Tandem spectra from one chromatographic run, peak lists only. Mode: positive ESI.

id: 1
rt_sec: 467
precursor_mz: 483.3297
mz: [83.081, 89.057, 98.980, 119.057, 172.970, 208.069, 225.221, 267.262, 313.263, 353.120, 412.223, 426.368, 440.243, 465.372, 467.258, 479.354, 480.349, 480.549, 481.249, 481.304, 481.349, 483.332]
intensity: [4, 3, 3, 4, 5, 7, 3, 4, 3, 3, 5, 4, 4, 4, 3, 3, 4, 6, 3, 6, 100, 34]

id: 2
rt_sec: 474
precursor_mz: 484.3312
mz: [89.057, 97.100, 111.119, 117.091, 133.084, 155.106, 166.089, 188.105, 232.133, 235.187, 261.123, 284.137, 309.284, 311.294, 312.294, 334.188, 351.655, 376.211, 464.487, 481.263, 481.357, 482.540]
intensity: [16, 5, 7, 6, 7, 12, 6, 12, 9, 9, 7, 6, 8, 100, 33, 6, 7, 6, 6, 8, 11, 5]

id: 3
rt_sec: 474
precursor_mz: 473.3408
mz: [89.058, 97.101, 109.099, 133.084, 147.094, 155.099, 171.133, 177.095, 177.112, 192.147, 227.194, 239.247, 253.082, 268.259, 311.294, 312.292, 313.308, 324.325, 341.208, 397.319, 470.456, 471.334]
intensity: [34, 6, 7, 30, 6, 6, 9, 6, 9, 7, 8, 8, 6, 10, 100, 15, 6, 10, 6, 6, 13, 36]

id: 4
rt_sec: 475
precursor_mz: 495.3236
mz: [85.099, 89.058, 97.096, 102.067, 133.085, 166.085, 177.109, 199.102, 221.136, 227.204, 241.149, 283.172, 311.294, 312.296, 340.683, 343.250, 415.257, 459.289, 484.331, 492.841, 493.338, 495.324]
intensity: [2, 5, 3, 2, 10, 2, 5, 1, 2, 2, 1, 1, 46, 12, 1, 1, 1, 1, 3, 1, 1, 100]

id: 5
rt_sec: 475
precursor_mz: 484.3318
mz: [84.086, 85.100, 89.061, 111.117, 121.101, 166.088, 177.114, 192.010, 210.120, 227.203, 231.199, 232.128, 265.169, 267.266, 311.292, 312.294, 377.213, 443.268, 463.264, 465.270, 481.348, 482.249]
intensity: [4, 3, 4, 4, 3, 5, 3, 4, 4, 3, 3, 6, 5, 8, 100, 13, 3, 4, 4, 3, 5, 3]

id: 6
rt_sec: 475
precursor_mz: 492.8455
mz: [86.104, 89.059, 90.062, 95.085, 98.984, 115.115, 133.080, 155.099, 175.151, 177.109, 199.117, 219.123, 227.204, 283.265, 311.253, 311.293, 312.299, 340.710, 361.236, 375.380, 379.228, 491.331]
intensity: [3, 8, 5, 5, 9, 5, 11, 7, 4, 9, 5, 4, 4, 3, 4, 100, 28, 5, 4, 5, 4, 4]

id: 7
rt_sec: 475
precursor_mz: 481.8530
mz: [83.078, 85.100, 89.058, 95.077, 133.085, 134.103, 155.176, 171.130, 177.112, 188.106, 221.134, 239.144, 267.262, 300.942, 309.173, 311.296, 312.303, 377.206, 463.400, 471.285, 479.318, 480.291]
intensity: [5, 6, 13, 7, 5, 5, 5, 5, 6, 6, 6, 6, 9, 8, 5, 100, 14, 6, 7, 6, 11, 5]

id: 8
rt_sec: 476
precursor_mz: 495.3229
mz: [87.044, 89.057, 98.987, 109.098, 133.085, 134.087, 175.092, 177.108, 221.142, 249.265, 267.258, 311.057, 311.294, 312.299, 328.214, 332.855, 336.383, 435.355, 459.282, 484.326, 493.378, 495.322]
intensity: [3, 8, 2, 2, 7, 1, 1, 5, 3, 1, 2, 1, 40, 5, 1, 1, 1, 1, 1, 1, 2, 100]

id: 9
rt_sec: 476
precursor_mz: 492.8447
mz: [89.057, 103.037, 133.083, 144.080, 177.112, 179.121, 188.099, 200.183, 212.085, 254.131, 261.120, 267.270, 305.267, 311.294, 312.294, 315.318, 351.319, 391.187, 436.325, 451.194, 484.353, 485.336]
intensity: [18, 4, 6, 4, 7, 4, 5, 4, 3, 4, 4, 4, 4, 100, 15, 3, 3, 3, 3, 3, 3, 7]

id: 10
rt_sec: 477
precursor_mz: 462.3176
mz: [85.058, 89.061, 95.084, 109.096, 123.120, 133.088, 135.087, 144.078, 166.058, 177.094, 222.073, 225.049, 250.964, 256.267, 283.265, 311.291, 312.299, 321.240, 327.298, 405.306, 422.202, 422.245]
intensity: [10, 23, 7, 8, 8, 18, 8, 12, 12, 9, 8, 9, 7, 6, 7, 100, 22, 8, 7, 10, 6, 10]

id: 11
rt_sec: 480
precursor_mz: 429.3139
mz: [83.083, 89.060, 120.075, 133.084, 143.081, 163.147, 171.138, 190.042, 206.149, 281.104, 282.155, 283.182, 301.294, 311.184, 311.295, 312.308, 427.304]
intensity: [9, 15, 13, 11, 9, 8, 6, 5, 5, 5, 6, 8, 5, 7, 100, 9, 23]

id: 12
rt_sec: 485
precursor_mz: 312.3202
mz: [88.068, 139.152, 141.099, 144.129, 153.132, 165.123, 177.153, 193.115, 233.152, 238.101, 268.258, 270.280, 293.277, 310.194, 310.316, 312.322]
intensity: [5, 9, 4, 6, 10, 6, 4, 3, 4, 4, 6, 14, 7, 4, 6, 100]

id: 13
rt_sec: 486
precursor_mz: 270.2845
mz: [98.106, 102.085, 121.003, 208.953, 235.125]
intensity: [100, 70, 70, 74, 67]

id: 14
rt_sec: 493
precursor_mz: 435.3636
mz: [85.101, 95.085, 98.984, 99.008, 116.994, 133.082, 172.080, 179.002, 179.998, 196.973, 197.011, 200.990, 213.993, 247.012, 267.175, 311.294, 312.295, 377.235, 433.257, 433.300, 433.747]
intensity: [4, 4, 100, 3, 3, 3, 4, 2, 6, 2, 9, 2, 2, 3, 6, 13, 5, 4, 3, 2, 3]

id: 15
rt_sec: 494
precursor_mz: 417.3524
mz: [95.089, 108.043, 113.058, 137.060, 151.076, 175.155, 245.147, 249.260, 258.081, 281.140, 290.211, 311.232, 311.293, 312.299, 355.867, 361.294, 363.153, 383.329, 415.275]
intensity: [10, 5, 7, 7, 6, 5, 6, 6, 7, 6, 7, 5, 100, 23, 8, 6, 7, 4, 8]

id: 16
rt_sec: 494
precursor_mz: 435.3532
mz: [98.983, 100.887, 103.080, 116.992, 161.130, 164.983, 180.979, 195.995, 196.991, 197.012, 228.997, 279.138, 282.105, 297.087, 301.071, 311.295, 312.299, 313.299, 358.224, 377.320, 389.377, 419.219]
intensity: [100, 3, 7, 5, 4, 3, 6, 5, 3, 4, 4, 5, 4, 4, 4, 20, 4, 4, 3, 7, 7, 4]

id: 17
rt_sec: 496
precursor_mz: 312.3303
mz: [99.080, 113.076, 116.105, 117.091, 137.133, 149.097, 212.104, 238.879, 265.212, 310.237, 310.275, 312.328]
intensity: [9, 9, 9, 10, 9, 8, 12, 9, 7, 5, 10, 100]

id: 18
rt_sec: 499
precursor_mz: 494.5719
mz: [89.057, 98.981, 109.099, 111.113, 116.992, 129.083, 248.024, 261.827, 311.230, 338.105, 377.336, 433.323, 435.346, 453.339, 475.418, 491.922, 492.553, 494.566]
intensity: [4, 10, 4, 5, 5, 4, 3, 4, 4, 6, 3, 4, 4, 3, 3, 4, 2, 100]

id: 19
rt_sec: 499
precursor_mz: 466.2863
mz: [89.040, 155.100, 160.099, 177.115, 179.975, 189.163, 205.197, 206.192, 207.201, 215.178, 223.059, 231.181, 257.223, 267.224, 283.180, 323.274, 356.173, 386.230, 423.365, 449.312, 464.275, 464.499]
intensity: [76, 78, 49, 86, 90, 53, 53, 47, 63, 51, 57, 73, 59, 57, 55, 59, 49, 100, 55, 49, 82, 53]

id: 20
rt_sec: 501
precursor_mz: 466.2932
mz: [97.064, 126.020, 137.001, 163.140, 177.129, 186.082, 189.165, 191.146, 211.931, 219.175, 231.177, 237.096, 254.069, 312.324, 323.264, 335.181, 340.209, 341.289, 343.288, 386.228, 463.307, 464.269]
intensity: [29, 100, 30, 26, 26, 31, 27, 34, 42, 27, 28, 34, 47, 29, 44, 28, 38, 42, 27, 34, 55, 29]

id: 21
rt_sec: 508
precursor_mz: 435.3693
mz: [98.958, 98.983, 113.133, 116.992, 146.103, 164.983, 178.999, 179.954, 189.080, 194.998, 196.982, 197.009, 198.010, 199.009, 213.012, 230.016, 253.137, 268.091, 388.031, 389.128, 432.403, 433.284]
intensity: [5, 100, 4, 5, 7, 4, 10, 4, 5, 10, 5, 14, 4, 6, 7, 6, 5, 5, 5, 5, 4, 9]

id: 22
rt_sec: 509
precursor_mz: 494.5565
mz: [98.982, 117.003, 119.084, 140.962, 195.114, 212.247, 241.002, 259.120, 267.174, 317.168, 350.871, 389.261, 397.374, 459.803, 464.525, 475.248, 479.234, 479.360, 489.251, 489.471, 491.406, 492.558]
intensity: [100, 22, 33, 23, 21, 40, 23, 30, 41, 42, 38, 19, 24, 22, 31, 20, 20, 34, 22, 21, 29, 38]

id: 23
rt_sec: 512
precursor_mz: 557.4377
mz: [86.059, 95.084, 99.080, 115.110, 117.051, 117.090, 173.157, 175.125, 187.136, 195.123, 199.139, 208.027, 233.169, 290.830, 389.315, 538.471, 547.376, 554.382, 555.294, 555.344, 555.387, 557.442]
intensity: [7, 9, 5, 22, 5, 5, 14, 10, 7, 5, 8, 7, 13, 5, 6, 6, 5, 5, 9, 11, 98, 100]

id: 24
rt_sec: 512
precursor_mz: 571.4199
mz: [81.029, 87.042, 115.110, 117.091, 118.105, 158.973, 173.151, 185.131, 186.134, 200.128, 214.129, 214.154, 231.195, 233.175, 273.200, 275.096, 301.217, 311.215, 569.319, 569.402, 569.459, 569.576]
intensity: [10, 8, 14, 13, 4, 4, 30, 19, 4, 4, 4, 11, 13, 4, 6, 3, 8, 5, 7, 100, 8, 4]

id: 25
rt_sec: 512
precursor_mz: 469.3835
mz: [119.087, 121.099, 126.021, 149.135, 177.123, 223.041, 226.255, 250.837, 257.108, 273.261, 306.160, 385.220, 401.395, 427.319, 466.248, 466.513, 467.270, 467.330, 467.497, 467.537, 467.807, 469.385]
intensity: [7, 15, 16, 12, 10, 7, 7, 10, 9, 7, 8, 6, 8, 7, 7, 47, 19, 26, 13, 34, 9, 100]

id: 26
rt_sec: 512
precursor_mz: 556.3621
mz: [84.075, 86.057, 95.068, 109.101, 115.114, 117.052, 117.092, 123.080, 151.115, 171.122, 233.176, 280.254, 312.292, 338.309, 348.171, 425.953, 427.224, 553.277, 553.373, 554.370, 554.425, 554.543]
intensity: [27, 33, 28, 33, 61, 30, 34, 26, 25, 25, 28, 26, 35, 25, 37, 34, 31, 32, 26, 29, 100, 54]

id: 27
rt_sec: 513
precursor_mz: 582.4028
mz: [102.101, 115.111, 117.091, 121.059, 130.084, 161.093, 173.158, 177.112, 185.129, 191.108, 214.155, 240.888, 259.114, 278.284, 302.222, 311.284, 345.184, 493.248, 508.811, 580.439, 580.609, 582.404]
intensity: [10, 10, 15, 9, 9, 8, 20, 10, 9, 9, 11, 9, 10, 8, 9, 20, 8, 8, 10, 26, 13, 100]

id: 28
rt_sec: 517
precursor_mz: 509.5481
mz: [79.054, 89.060, 117.095, 123.114, 125.091, 157.124, 185.135, 192.094, 209.100, 227.197, 228.199, 252.102, 256.266, 299.316, 339.287, 340.351, 425.304, 451.302, 460.922, 481.820, 507.509, 509.552]
intensity: [5, 6, 5, 4, 7, 4, 7, 4, 6, 6, 4, 4, 10, 4, 9, 4, 6, 5, 7, 5, 5, 100]

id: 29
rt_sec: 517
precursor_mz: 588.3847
mz: [87.043, 89.063, 97.100, 145.123, 175.131, 183.181, 187.107, 227.199, 228.201, 232.212, 300.246, 309.223, 311.293, 323.689, 474.563, 585.319, 585.421, 585.905, 586.041, 586.414, 586.552, 588.390]
intensity: [14, 9, 9, 6, 9, 8, 6, 51, 11, 6, 6, 6, 8, 7, 6, 6, 11, 9, 12, 12, 6, 100]

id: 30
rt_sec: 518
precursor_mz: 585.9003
mz: [95.078, 100.121, 115.072, 199.174, 203.143, 225.758, 227.199, 230.924, 233.138, 367.242, 508.030, 528.365, 530.526, 566.615, 582.379, 582.413, 582.593, 582.753, 582.879, 583.455, 583.921, 585.904]
intensity: [23, 16, 17, 20, 16, 19, 100, 17, 25, 18, 17, 19, 19, 16, 47, 31, 16, 17, 25, 38, 18, 19]

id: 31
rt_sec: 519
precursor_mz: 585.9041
mz: [90.052, 115.115, 117.092, 144.098, 163.069, 181.144, 210.813, 227.197, 228.202, 234.152, 235.115, 254.244, 265.165, 267.180, 312.372, 422.258, 484.102, 505.451, 563.378, 582.368, 582.867, 585.911]
intensity: [8, 10, 13, 19, 11, 13, 12, 100, 13, 9, 9, 8, 12, 8, 9, 11, 8, 9, 11, 9, 18, 27]

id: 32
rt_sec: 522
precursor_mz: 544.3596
mz: [83.084, 117.087, 133.081, 199.165, 200.126, 206.878, 209.218, 211.202, 227.198, 228.203, 263.273, 277.277, 331.310, 359.219, 400.763, 402.399, 413.405, 510.006, 541.381, 541.522, 542.679, 544.358]
intensity: [7, 9, 7, 7, 9, 9, 7, 9, 50, 30, 8, 7, 7, 10, 8, 6, 12, 7, 6, 14, 7, 100]

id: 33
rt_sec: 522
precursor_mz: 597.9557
mz: [81.029, 87.046, 99.059, 101.095, 115.111, 173.155, 175.133, 185.139, 198.970, 214.151, 231.189, 243.172, 307.265, 311.233, 311.293, 340.333, 355.077, 429.277, 492.998, 543.409, 594.329, 595.418]
intensity: [30, 29, 20, 30, 65, 100, 39, 38, 18, 33, 21, 39, 18, 18, 32, 27, 20, 40, 18, 29, 22, 26]

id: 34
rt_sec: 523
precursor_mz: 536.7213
mz: [77.061, 81.030, 85.099, 87.045, 137.107, 140.983, 175.138, 201.807, 213.192, 223.067, 233.178, 257.264, 266.248, 281.283, 282.278, 283.288, 291.231, 302.221, 363.176, 475.300, 516.510, 534.571]
intensity: [14, 20, 9, 9, 9, 12, 11, 12, 12, 11, 17, 10, 9, 17, 100, 18, 9, 10, 10, 12, 10, 21]

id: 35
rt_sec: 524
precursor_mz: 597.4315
mz: [87.041, 99.083, 101.095, 115.110, 117.089, 173.152, 175.129, 185.133, 203.126, 214.156, 231.195, 233.174, 243.177, 272.195, 301.219, 371.235, 540.358, 594.450, 594.481, 594.597, 595.389, 597.437]
intensity: [7, 4, 5, 14, 9, 19, 7, 7, 6, 13, 13, 7, 5, 4, 4, 7, 6, 4, 4, 12, 8, 100]

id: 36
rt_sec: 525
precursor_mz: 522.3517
mz: [133.088, 137.058, 190.898, 192.007, 205.009, 227.197, 229.203, 239.259, 252.277, 270.318, 276.079, 277.813, 297.811, 322.964, 383.343, 389.240, 464.295, 494.186, 495.822, 503.499, 520.581, 522.351]
intensity: [38, 36, 45, 35, 33, 46, 24, 26, 33, 24, 42, 32, 33, 29, 42, 26, 30, 33, 25, 32, 67, 100]

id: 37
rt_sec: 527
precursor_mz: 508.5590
mz: [89.060, 128.083, 151.074, 171.113, 175.132, 177.112, 241.098, 256.260, 269.979, 283.264, 284.295, 285.304, 349.253, 416.717, 448.729, 494.166, 505.337, 505.435, 505.527, 506.234, 506.530, 506.587]
intensity: [49, 18, 21, 20, 26, 21, 22, 100, 27, 38, 46, 42, 26, 21, 22, 23, 24, 20, 23, 24, 23, 20]

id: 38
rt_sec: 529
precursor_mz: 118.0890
mz: [101.056, 118.085]
intensity: [8, 100]

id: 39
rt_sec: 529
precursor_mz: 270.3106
mz: [107.081, 111.075, 211.095, 230.252, 270.314]
intensity: [5, 6, 6, 6, 100]

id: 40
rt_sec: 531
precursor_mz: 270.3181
mz: [147.954, 186.085, 230.108, 251.131, 270.316]
intensity: [6, 7, 6, 5, 100]

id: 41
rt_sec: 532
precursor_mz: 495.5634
mz: [85.102, 86.863, 87.042, 98.983, 116.998, 187.034, 267.169, 270.313, 270.997, 275.253, 283.179, 293.690, 367.177, 367.658, 384.474, 436.364, 465.386, 492.466, 493.284, 493.439, 493.543, 495.570]
intensity: [9, 8, 8, 21, 8, 7, 19, 8, 7, 10, 6, 8, 9, 7, 10, 7, 7, 7, 8, 9, 11, 100]

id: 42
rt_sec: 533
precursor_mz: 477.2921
mz: [91.053, 98.984, 100.987, 119.082, 140.064, 167.156, 191.039, 219.119, 236.248, 253.029, 257.191, 267.163, 309.105, 365.159, 366.164, 379.364, 421.230, 422.230, 435.361, 437.362, 475.278, 475.343]
intensity: [8, 100, 9, 6, 6, 6, 6, 8, 8, 6, 6, 16, 33, 10, 11, 7, 19, 8, 26, 7, 11, 8]

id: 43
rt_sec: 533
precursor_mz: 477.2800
mz: [98.983, 126.054, 153.006, 165.088, 167.076, 179.000, 251.043, 251.145, 253.043, 267.182, 268.183, 351.171, 419.248, 421.219, 429.361, 430.342, 433.352, 435.361, 436.374, 474.314, 474.363, 475.301]
intensity: [100, 5, 6, 6, 5, 5, 4, 6, 9, 6, 6, 7, 5, 6, 5, 5, 6, 16, 20, 6, 5, 9]

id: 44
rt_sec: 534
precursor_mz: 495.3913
mz: [87.045, 98.983, 120.090, 127.151, 157.077, 184.075, 186.153, 203.124, 205.049, 242.246, 242.290, 245.116, 267.169, 309.107, 377.284, 435.364, 436.356, 449.161, 453.338, 493.203, 493.225, 493.540]
intensity: [32, 100, 9, 11, 9, 10, 9, 7, 8, 9, 9, 9, 14, 7, 9, 14, 15, 7, 7, 9, 9, 11]

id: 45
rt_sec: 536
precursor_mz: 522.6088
mz: [84.079, 99.079, 119.084, 121.102, 149.042, 154.083, 155.093, 174.143, 184.074, 190.901, 203.179, 279.269, 282.034, 319.291, 380.176, 478.492, 479.057, 479.302, 479.331, 509.400, 520.363, 520.579]
intensity: [30, 27, 33, 29, 26, 39, 48, 25, 24, 100, 30, 34, 30, 30, 42, 24, 26, 27, 32, 26, 34, 34]

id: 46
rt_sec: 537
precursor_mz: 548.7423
mz: [81.032, 98.985, 99.079, 101.097, 108.084, 111.113, 115.072, 117.090, 137.108, 143.088, 146.112, 173.118, 175.131, 195.154, 233.172, 234.170, 349.252, 357.340, 465.346, 494.570, 508.560, 546.519]
intensity: [8, 9, 11, 11, 8, 8, 15, 100, 11, 7, 26, 13, 57, 8, 49, 11, 11, 8, 9, 9, 13, 12]

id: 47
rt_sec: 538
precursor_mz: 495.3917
mz: [98.983, 113.129, 116.992, 125.089, 134.003, 156.080, 214.112, 236.234, 253.092, 267.181, 268.186, 273.087, 320.087, 323.838, 351.824, 435.278, 435.358, 457.334, 458.348, 492.546, 493.231, 493.430]
intensity: [100, 3, 3, 4, 3, 4, 7, 3, 4, 12, 4, 4, 3, 4, 5, 3, 9, 12, 6, 5, 3, 6]

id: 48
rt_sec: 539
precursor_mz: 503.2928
mz: [98.985, 133.085, 162.906, 163.149, 165.093, 175.147, 191.174, 241.896, 273.239, 301.055, 370.319, 386.253, 394.074, 399.198, 447.266, 460.332, 500.482, 501.184, 501.233, 501.323]
intensity: [47, 18, 33, 28, 20, 36, 29, 46, 30, 19, 26, 29, 38, 30, 18, 18, 26, 27, 27, 100]

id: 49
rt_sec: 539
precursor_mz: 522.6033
mz: [97.102, 123.119, 133.106, 168.917, 171.060, 171.089, 190.850, 190.896, 209.028, 258.238, 263.796, 266.999, 270.318, 295.185, 299.173, 304.128, 358.816, 393.936, 415.030, 479.276, 479.331, 522.598]
intensity: [3, 2, 3, 3, 2, 3, 3, 7, 3, 2, 2, 3, 3, 3, 3, 3, 2, 2, 2, 3, 4, 100]

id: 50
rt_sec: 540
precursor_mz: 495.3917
mz: [87.040, 98.983, 153.074, 169.193, 175.139, 181.125, 234.192, 237.186, 267.159, 294.291, 296.237, 381.163, 433.820, 435.181, 435.358, 453.328, 454.336, 457.341, 475.401, 492.445, 493.220, 493.542]
intensity: [6, 100, 7, 5, 7, 3, 4, 5, 9, 4, 7, 3, 5, 5, 9, 10, 4, 7, 4, 4, 12, 10]

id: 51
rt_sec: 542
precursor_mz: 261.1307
mz: [187.921, 231.027, 261.128]
intensity: [4, 21, 100]

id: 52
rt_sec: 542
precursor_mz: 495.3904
mz: [98.982, 125.121, 154.049, 155.010, 155.101, 204.920, 231.168, 253.044, 267.167, 280.261, 284.817, 286.986, 375.257, 399.356, 435.352, 454.319, 466.376, 491.125, 493.165, 493.199, 493.315, 493.528]
intensity: [100, 12, 16, 17, 14, 15, 13, 11, 84, 12, 13, 15, 11, 11, 35, 11, 13, 18, 14, 11, 10, 13]

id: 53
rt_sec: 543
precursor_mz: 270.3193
mz: [95.084, 215.884, 225.156, 253.253]
intensity: [76, 83, 100, 62]

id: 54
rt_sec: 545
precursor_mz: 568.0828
mz: [117.089, 175.135, 281.294, 282.278, 283.282, 299.306, 300.304, 309.325, 310.310, 311.313, 312.317, 327.335, 328.336, 565.568, 566.489, 566.571]
intensity: [6, 3, 24, 94, 22, 21, 4, 19, 100, 24, 5, 20, 5, 96, 2, 49]

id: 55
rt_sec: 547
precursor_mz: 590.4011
mz: [101.098, 103.078, 117.074, 117.089, 146.103, 186.126, 211.170, 248.157, 303.232, 309.323, 310.306, 379.878, 380.242, 389.257, 545.364, 583.709, 587.549, 587.666, 588.438, 588.514, 588.552, 590.400]
intensity: [6, 6, 7, 24, 6, 8, 6, 8, 8, 11, 24, 6, 7, 7, 6, 7, 100, 7, 18, 19, 67, 39]

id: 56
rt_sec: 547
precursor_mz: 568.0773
mz: [117.090, 175.130, 281.297, 282.279, 283.283, 284.280, 299.307, 300.300, 309.329, 310.310, 311.316, 312.319, 327.337, 328.342, 565.568, 566.570]
intensity: [2, 3, 20, 79, 16, 3, 12, 3, 8, 100, 19, 4, 13, 3, 76, 28]

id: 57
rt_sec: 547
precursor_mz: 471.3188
mz: [126.090, 171.141, 272.238, 296.227, 352.168, 383.348, 391.270, 429.310, 450.835, 451.365, 467.541, 468.303, 468.536, 469.206, 469.288]
intensity: [68, 48, 36, 57, 55, 84, 41, 59, 43, 82, 50, 43, 100, 82, 75]

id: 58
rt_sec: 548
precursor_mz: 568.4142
mz: [99.080, 108.081, 117.091, 175.106, 175.130, 233.169, 271.257, 281.295, 282.278, 283.281, 299.305, 309.322, 310.309, 311.314, 327.336, 328.339, 565.567, 566.569]
intensity: [4, 3, 17, 2, 4, 2, 2, 17, 82, 15, 16, 18, 80, 20, 21, 5, 100, 47]

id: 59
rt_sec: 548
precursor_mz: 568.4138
mz: [115.079, 117.092, 175.134, 233.175, 281.294, 282.279, 283.279, 284.286, 299.307, 300.306, 309.329, 310.310, 311.313, 327.335, 328.335, 565.568, 566.572]
intensity: [2, 10, 5, 4, 10, 82, 17, 3, 13, 5, 14, 62, 24, 14, 3, 100, 56]

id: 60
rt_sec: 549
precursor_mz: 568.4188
mz: [108.086, 117.090, 175.133, 232.788, 281.293, 282.278, 283.282, 291.209, 299.307, 300.308, 309.326, 310.311, 311.312, 312.316, 327.335, 328.340, 565.462, 565.565, 566.570, 566.632]
intensity: [4, 8, 9, 2, 13, 59, 15, 2, 19, 3, 12, 53, 17, 2, 13, 6, 2, 100, 48, 2]

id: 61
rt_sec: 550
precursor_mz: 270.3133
mz: [85.061, 157.100, 169.046, 185.090, 196.097, 207.138, 230.148, 241.137, 270.311]
intensity: [4, 5, 3, 4, 5, 6, 3, 5, 100]

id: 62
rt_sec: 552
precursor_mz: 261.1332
mz: [92.983, 172.083, 203.877, 231.035, 241.862, 259.273, 261.130]
intensity: [10, 6, 7, 7, 4, 7, 100]

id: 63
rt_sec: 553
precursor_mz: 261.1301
mz: [125.088, 150.846, 179.042, 183.156, 197.051, 220.068, 246.053, 259.121, 261.131]
intensity: [5, 4, 7, 8, 4, 5, 10, 6, 100]

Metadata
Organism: Homo sapiens
MS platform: maXis
Study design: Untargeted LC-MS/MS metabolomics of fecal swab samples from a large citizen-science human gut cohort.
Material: feces
Extract: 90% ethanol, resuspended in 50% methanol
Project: AmericanGut3K dataset
Keywords: Fecal
